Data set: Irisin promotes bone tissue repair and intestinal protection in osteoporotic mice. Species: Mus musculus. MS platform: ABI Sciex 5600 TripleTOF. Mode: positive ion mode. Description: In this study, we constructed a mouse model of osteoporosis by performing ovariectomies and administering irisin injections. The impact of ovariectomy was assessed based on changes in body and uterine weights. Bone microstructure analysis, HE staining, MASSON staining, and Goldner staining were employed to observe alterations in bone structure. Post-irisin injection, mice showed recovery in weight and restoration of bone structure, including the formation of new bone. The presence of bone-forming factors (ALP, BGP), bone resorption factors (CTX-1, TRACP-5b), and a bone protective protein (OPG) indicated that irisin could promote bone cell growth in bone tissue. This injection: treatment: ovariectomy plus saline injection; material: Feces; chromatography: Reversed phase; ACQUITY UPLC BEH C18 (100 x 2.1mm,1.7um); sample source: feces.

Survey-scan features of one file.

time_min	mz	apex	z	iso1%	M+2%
1.17	258.1454	1.5e6	-	-	-
1.17	234.1341	1.5e6	-	-	-
1.17	141.1023	1.5e6	-	-	-
1.17	85.0291	1.4e6	-	-	-
1.17	225.0873	1.4e6	-	-	-
1.17	299.1606	1.4e6	-	-	-
1.17	175.1194	1.4e6	-	-	-
1.17	198.0766	1.4e6	-	-	-
1.17	184.0971	1.2e6	-	-	-
1.17	142.0864	1.2e6	-	-	-
1.17	279.1345	1.2e6	-	-	-
1.17	80.0501	1.1e6	-	-	-
1.17	111.0445	1.1e6	-	-	-
1.17	201.1601	1.1e6	-	-	-
1.18	212.1397	7.9e6	-	-	-
1.18	112.0397	7.7e6	-	-	-
1.18	239.1506	7.7e6	-	-	-
1.18	186.1128	7.6e6	-	-	-
1.18	222.0763	7.5e6	-	-	-
1.18	294.1009	6.1e6	-	-	-
1.18	289.1400	6.0e6	-	-	-
1.18	227.1031	6.0e6	-	-	-
1.18	158.0927	5.9e6	-	-	-
1.18	248.1497	5.8e6	-	-	-
1.18	110.0604	5.7e6	-	-	-
1.18	277.1762	5.6e6	-	-	-
1.18	244.1297	5.3e6	-	-	-
1.18	158.1542	5.3e6	-	-	-
1.18	229.1188	5.2e6	-	-	-
1.18	229.1551	4.9e6	-	-	-
1.18	246.1451	4.6e6	-	-	-
1.18	159.1130	4.2e6	-	-	-
1.18	255.1345	4.0e6	-	-	-
1.18	323.1356	4.0e6	-	-	-
1.18	167.1182	4.0e6	-	-	-
1.18	274.0929	3.8e6	-	-	-
1.18	224.0920	3.6e6	-	-	-
1.18	170.0814	3.6e6	-	-	-
1.18	212.0921	3.1e6	-	-	-
1.18	288.1195	3.0e6	-	-	-
1.18	149.1076	2.7e6	-	-	-
1.18	172.1196	2.6e6	-	-	-
1.18	274.1403	2.5e6	-	-	-
1.18	195.1237	2.4e6	-	-	-
1.18	195.1132	2.3e6	-	-	-
1.18	233.1137	2.2e6	-	-	-
1.18	155.1180	2.2e6	-	-	-
1.18	220.1295	2.2e6	-	-	-
1.18	291.1556	2.1e6	-	-	-
1.18	180.1023	2.1e6	-	-	-
1.18	273.1448	2.0e6	-	-	-
1.18	269.1250	2.0e6	-	-	-
1.18	211.1194	2.0e6	-	-	-
1.18	296.0992	2.0e6	-	-	-
1.18	351.1769	2.0e6	-	-	-
1.18	287.1243	1.9e6	-	-	-
1.18	229.1298	1.9e6	-	-	-
1.18	169.0974	1.9e6	-	-	-
1.18	220.1185	1.8e6	-	-	-
1.18	315.1191	1.8e6	-	-	-
1.18	96.0449	1.8e6	-	-	-
1.18	246.0980	1.7e6	-	-	-
1.18	158.1291	1.7e6	-	-	-
1.18	218.1392	1.7e6	-	-	-
1.18	205.0905	1.6e6	-	-	-
1.18	152.0708	1.6e6	-	-	-
1.18	210.1128	1.6e6	-	-	-
1.18	302.1351	1.5e6	-	-	-
1.18	319.1506	1.5e6	-	-	-
1.18	269.1141	1.5e6	-	-	-
1.18	303.1194	1.5e6	-	-	-
1.18	242.1502	1.5e6	-	-	-
1.18	97.0289	1.5e6	-	-	-
1.18	209.0924	1.4e6	-	-	-
1.18	361.1722	1.4e6	-	-	-
1.18	283.1295	1.3e6	-	-	-
1.18	198.0877	1.3e6	-	-	-
1.18	301.1509	1.3e6	-	-	-
1.18	216.0984	1.2e6	-	-	-
1.18	300.1560	1.2e6	-	-	-
1.18	260.1141	1.2e6	-	-	-
1.18	255.0983	1.1e6	-	-	-
1.18	125.0711	1.1e6	-	-	-
1.18	271.1657	1.0e6	-	-	-
1.18	142.0500	9.4e5	-	-	-
1.19	269.1501	5.6e6	-	-	-
1.19	125.1076	5.3e6	-	-	-
1.19	148.0970	5.0e6	-	-	-
1.19	215.1395	4.5e6	-	-	-
1.19	269.1612	3.3e6	-	-	-
1.19	182.1290	3.2e6	-	-	-
1.19	167.0816	2.8e6	-	-	-
1.19	180.1240	2.5e6	-	-	-
1.19	334.1139	2.0e6	-	-	-
1.19	352.1246	1.8e6	-	-	-
1.19	110.0353	1.6e6	-	-	-
1.19	242.1030	1.6e6	-	-	-
1.19	122.0239	1.4e6	-	-	-
1.19	258.0471	1.4e6	-	-	-
1.20	282.1012	6.1e6	-	-	-
